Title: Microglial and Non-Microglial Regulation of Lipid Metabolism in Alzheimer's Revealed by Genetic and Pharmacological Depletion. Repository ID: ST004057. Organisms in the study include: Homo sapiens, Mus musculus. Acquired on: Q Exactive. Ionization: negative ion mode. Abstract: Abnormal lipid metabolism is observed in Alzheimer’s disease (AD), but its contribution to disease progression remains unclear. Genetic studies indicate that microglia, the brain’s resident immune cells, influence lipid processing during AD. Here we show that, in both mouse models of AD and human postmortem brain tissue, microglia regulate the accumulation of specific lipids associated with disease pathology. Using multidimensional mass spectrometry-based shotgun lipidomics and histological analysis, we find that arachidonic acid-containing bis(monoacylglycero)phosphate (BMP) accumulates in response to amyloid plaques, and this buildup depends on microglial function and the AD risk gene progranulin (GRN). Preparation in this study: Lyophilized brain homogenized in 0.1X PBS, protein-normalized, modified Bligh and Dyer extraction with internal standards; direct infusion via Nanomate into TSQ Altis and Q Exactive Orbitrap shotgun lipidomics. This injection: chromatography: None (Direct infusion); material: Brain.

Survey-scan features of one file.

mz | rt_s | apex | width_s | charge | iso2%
944.507 | 178 | 3.5e4 | 15 | - | -
988.925 | 178 | 2.8e4 | 6 | - | -
652.949 | 179 | 4.1e4 | 6 | - | -
836.923 | 179 | 3.1e4 | 6 | - | -
702.540 | 179 | 3.0e4 | 2 | - | -
509.213 | 179 | 3.0e4 | 6 | - | -
818.579 | 180 | 4.4e4 | 9 | - | -
538.956 | 180 | 4.3e4 | 12 | - | -
686.950 | 180 | 4.3e4 | 8 | - | -
864.564 | 180 | 4.2e4 | 14 | - | -
689.481 | 180 | 4.1e4 | 3 | - | -
654.556 | 180 | 3.5e4 | 8 | - | -
680.571 | 180 | 3.4e4 | 9 | - | -
821.466 | 180 | 4.1e4 | 10 | - | -
768.953 | 180 | 3.9e4 | 12 | - | -
852.934 | 181 | 3.7e4 | 7 | - | -
626.948 | 182 | 3.5e4 | 10 | - | -
560.400 | 182 | 2.8e4 | 2 | - | -
941.801 | 183 | 2.6e4 | 5 | - | -
523.228 | 183 | 2.2e4 | 4 | - | -
604.476 | 184 | 3.1e4 | 5 | - | -
809.587 | 184 | 4.3e4 | 3 | - | -
886.441 | 184 | 3.3e4 | 5 | - | -
814.513 | 184 | 2.9e4 | 4 | - | -
830.624 | 185 | 4.5e4 | 4 | - | -
917.510 | 185 | 2.8e4 | 4 | - | -
506.322 | 185 | 4.3e4 | 24 | - | -
880.609 | 185 | 4.3e4 | 8 | - | -
760.412 | 185 | 4.2e4 | 3 | - | -
849.593 | 185 | 4.0e4 | 7 | - | -
751.425 | 185 | 3.6e4 | 21 | - | -
741.500 | 185 | 3.0e4 | 3 | - | -
809.561 | 185 | 3.0e4 | 4 | - | -
903.520 | 185 | 2.9e4 | 4 | - | -
702.540 | 186 | 3.4e4 | 4 | - | -
628.379 | 186 | 3.9e4 | 7 | - | -
801.480 | 186 | 3.9e4 | 4 | - | -
884.444 | 186 | 3.7e4 | 3 | - | -
641.525 | 186 | 3.5e4 | 9 | - | -
925.921 | 187 | 2.9e4 | 3 | - | -
673.477 | 187 | 2.8e4 | 6 | - | -
788.939 | 187 | 4.4e4 | 12 | - | -
772.581 | 187 | 4.2e4 | 12 | - | -
904.513 | 187 | 3.4e4 | 7 | - | -
655.504 | 187 | 3.3e4 | 4 | - | -
531.302 | 188 | 3.2e4 | 3 | - | -
823.540 | 189 | 4.2e4 | 7 | - | -
656.572 | 189 | 3.0e4 | 6 | - | -
893.616 | 190 | 4.3e4 | 18 | - | -
809.588 | 190 | 4.2e4 | 14 | - | -
866.499 | 190 | 3.5e4 | 4 | - | -
890.680 | 191 | 3.8e4 | 8 | - | -
876.483 | 191 | 3.6e4 | 4 | - | -
921.845 | 191 | 3.3e4 | 5 | - | -
908.920 | 191 | 2.8e4 | 4 | - | -
873.520 | 192 | 4.4e4 | 15 | - | -
830.624 | 192 | 4.3e4 | 7 | - | -
874.649 | 192 | 4.2e4 | 20 | - | -
818.578 | 192 | 3.8e4 | 8 | - | -
711.451 | 192 | 4.2e4 | 8 | - | -
752.556 | 192 | 4.2e4 | 13 | - | -
760.483 | 192 | 4.2e4 | 23 | - | -
759.936 | 192 | 4.1e4 | 4 | - | -
783.529 | 192 | 4.1e4 | 6 | - | -
849.593 | 192 | 4.0e4 | 16 | - | -
676.945 | 192 | 3.9e4 | 10 | - | -
884.444 | 192 | 3.6e4 | 4 | - | -
874.603 | 192 | 3.3e4 | 5 | - | -
735.470 | 192 | 3.3e4 | 7 | - | -
768.953 | 193 | 3.4e4 | 6 | - | -
680.572 | 193 | 3.9e4 | 8 | - | -
753.559 | 195 | 4.4e4 | 9 | - | -
852.934 | 195 | 4.3e4 | 14 | - | -
715.564 | 195 | 4.3e4 | 6 | - | -
848.516 | 195 | 4.1e4 | 15 | - | -
809.562 | 195 | 3.9e4 | 10 | - | -
776.477 | 195 | 3.8e4 | 6 | - | -
910.934 | 195 | 3.8e4 | 9 | - | -
887.843 | 195 | 3.2e4 | 4 | - | -
823.540 | 195 | 4.5e4 | 14 | - | -
626.948 | 195 | 4.3e4 | 20 | - | -
902.634 | 195 | 4.0e4 | 6 | - | -
880.607 | 195 | 3.9e4 | 7 | - | -
538.956 | 195 | 3.9e4 | 16 | - | -
628.380 | 195 | 3.4e4 | 4 | - | -
820.602 | 195 | 2.7e4 | 5 | - | -
889.668 | 196 | 4.3e4 | 12 | - | -
558.402 | 196 | 3.2e4 | 7 | - | -
532.295 | 196 | 3.9e4 | 11 | - | -
834.945 | 196 | 3.6e4 | 10 | - | -
816.545 | 196 | 3.4e4 | 5 | - | -
847.502 | 197 | 4.5e4 | 16 | - | -
558.330 | 197 | 4.4e4 | 25 | - | -
844.484 | 197 | 4.4e4 | 15 | - | -
770.566 | 197 | 4.2e4 | 16 | - | -
810.940 | 197 | 3.8e4 | 3 | - | -
760.944 | 197 | 3.7e4 | 28 | - | -
746.408 | 197 | 3.0e4 | 6 | - | -
895.577 | 198 | 4.1e4 | 24 | - | -
944.506 | 198 | 3.0e4 | 4 | - | -
619.285 | 199 | 3.9e4 | 12 | - | -
628.379 | 200 | 2.7e4 | 5 | - | -
833.516 | 200 | 3.0e4 | 8 | - | -
884.469 | 200 | 2.8e4 | 3 | - | -
814.719 | 201 | 4.3e4 | 22 | - | -
788.939 | 201 | 3.6e4 | 9 | - | -
820.639 | 201 | 2.8e4 | 5 | - | -
747.432 | 201 | 2.8e4 | 4 | - | -
670.939 | 201 | 4.1e4 | 20 | - | -
866.515 | 201 | 3.4e4 | 4 | - | -
921.845 | 202 | 3.5e4 | 4 | - | -
886.441 | 202 | 3.0e4 | 5 | - | -
830.624 | 203 | 4.3e4 | 16 | - | -
917.510 | 203 | 4.1e4 | 3 | - | -
709.940 | 203 | 3.7e4 | 8 | - | -
856.496 | 203 | 3.5e4 | 12 | - | -
900.482 | 203 | 3.3e4 | 13 | - | -
906.592 | 204 | 3.1e4 | 6 | - | -
864.564 | 205 | 4.3e4 | 27 | - | -
838.536 | 205 | 3.9e4 | 9 | - | -
884.444 | 205 | 3.5e4 | 11 | - | -
718.533 | 205 | 3.7e4 | 8 | - | -
654.556 | 205 | 3.2e4 | 11 | - | -
686.950 | 205 | 3.2e4 | 5 | - | -
947.580 | 205 | 3.2e4 | 4 | - | -
591.400 | 205 | 3.0e4 | 13 | - | -
604.476 | 205 | 2.7e4 | 5 | - | -
776.477 | 207 | 3.3e4 | 5 | - | -
806.499 | 207 | 3.3e4 | 8 | - | -
845.543 | 207 | 4.4e4 | 4 | - | -
874.649 | 207 | 3.8e4 | 8 | - | -
850.567 | 208 | 4.0e4 | 5 | - | -
718.525 | 208 | 3.8e4 | 6 | - | -
770.566 | 208 | 3.3e4 | 3 | - | -
904.513 | 208 | 3.8e4 | 3 | - | -
685.587 | 209 | 3.4e4 | 20 | - | -
832.542 | 209 | 3.3e4 | 4 | - | -
702.541 | 209 | 3.3e4 | 3 | - | -
852.524 | 209 | 3.1e4 | 6 | - | -
917.510 | 209 | 4.4e4 | 3 | - | -
786.498 | 209 | 3.7e4 | 10 | - | -
779.477 | 209 | 3.6e4 | 18 | - | -
855.519 | 210 | 4.2e4 | 2 | - | -
809.587 | 210 | 4.1e4 | 6 | - | -
851.609 | 210 | 3.3e4 | 8 | - | -
847.502 | 210 | 3.9e4 | 6 | - | -
925.921 | 211 | 2.9e4 | 9 | - | -
670.939 | 212 | 4.2e4 | 6 | - | -
542.372 | 212 | 3.3e4 | 7 | - | -
808.927 | 212 | 2.9e4 | 6 | - | -
760.944 | 213 | 4.3e4 | 4 | - | -
834.945 | 213 | 3.5e4 | 7 | - | -
786.943 | 213 | 3.4e4 | 6 | - | -
570.946 | 213 | 3.3e4 | 4 | - | -
656.572 | 213 | 3.1e4 | 4 | - | -
668.960 | 213 | 2.5e4 | 9 | - | -
626.948 | 214 | 4.1e4 | 9 | - | -
987.916 | 214 | 4.1e4 | 16 | 1 | -
935.941 | 214 | 3.4e4 | 3 | - | -
606.886 | 214 | 3.2e4 | 3 | - | -
586.957 | 214 | 3.1e4 | 5 | - | -
918.925 | 214 | 3.5e4 | 9 | - | -
785.486 | 215 | 4.0e4 | 4 | - | -
944.506 | 215 | 3.7e4 | 18 | - | -
838.536 | 215 | 3.7e4 | 8 | - | -
597.426 | 216 | 4.1e4 | 30 | - | -
626.525 | 216 | 4.1e4 | 26 | - | -
676.945 | 216 | 4.0e4 | 8 | - | -
523.228 | 216 | 3.6e4 | 6 | - | -
643.444 | 216 | 2.5e4 | 4 | - | -
552.955 | 216 | 2.4e4 | 4 | - | -
509.213 | 216 | 2.9e4 | 3 | - | -
918.830 | 216 | 2.7e4 | 7 | - | -
874.649 | 217 | 3.6e4 | 8 | - | -
532.295 | 217 | 3.4e4 | 10 | - | -
627.528 | 218 | 2.2e4 | 5 | - | -
820.481 | 219 | 4.0e4 | 23 | - | -
747.432 | 219 | 3.9e4 | 7 | - | -
890.680 | 219 | 3.9e4 | 16 | - | -
783.529 | 219 | 3.7e4 | 7 | - | -
741.500 | 219 | 3.0e4 | 8 | - | -
545.318 | 219 | 4.2e4 | 14 | - | -
917.510 | 219 | 4.0e4 | 4 | - | -
746.408 | 219 | 3.8e4 | 6 | - | -
817.612 | 219 | 3.5e4 | 5 | - | -
781.512 | 219 | 3.5e4 | 14 | - | -
906.593 | 219 | 3.5e4 | 3 | - | -
818.578 | 219 | 3.1e4 | 7 | - | -
884.444 | 220 | 4.2e4 | 11 | - | -
659.517 | 220 | 3.6e4 | 10 | - | -
628.379 | 220 | 3.5e4 | 6 | - | -
872.589 | 220 | 3.5e4 | 10 | - | -
781.556 | 220 | 3.4e4 | 3 | - | -
830.624 | 220 | 3.1e4 | 5 | - | -
506.322 | 220 | 3.0e4 | 8 | - | -
619.285 | 220 | 2.9e4 | 20 | - | -
801.481 | 220 | 2.8e4 | 4 | - | -
558.330 | 220 | 3.8e4 | 12 | - | -
785.486 | 220 | 3.7e4 | 3 | - | -
625.941 | 220 | 3.7e4 | 10 | - | -
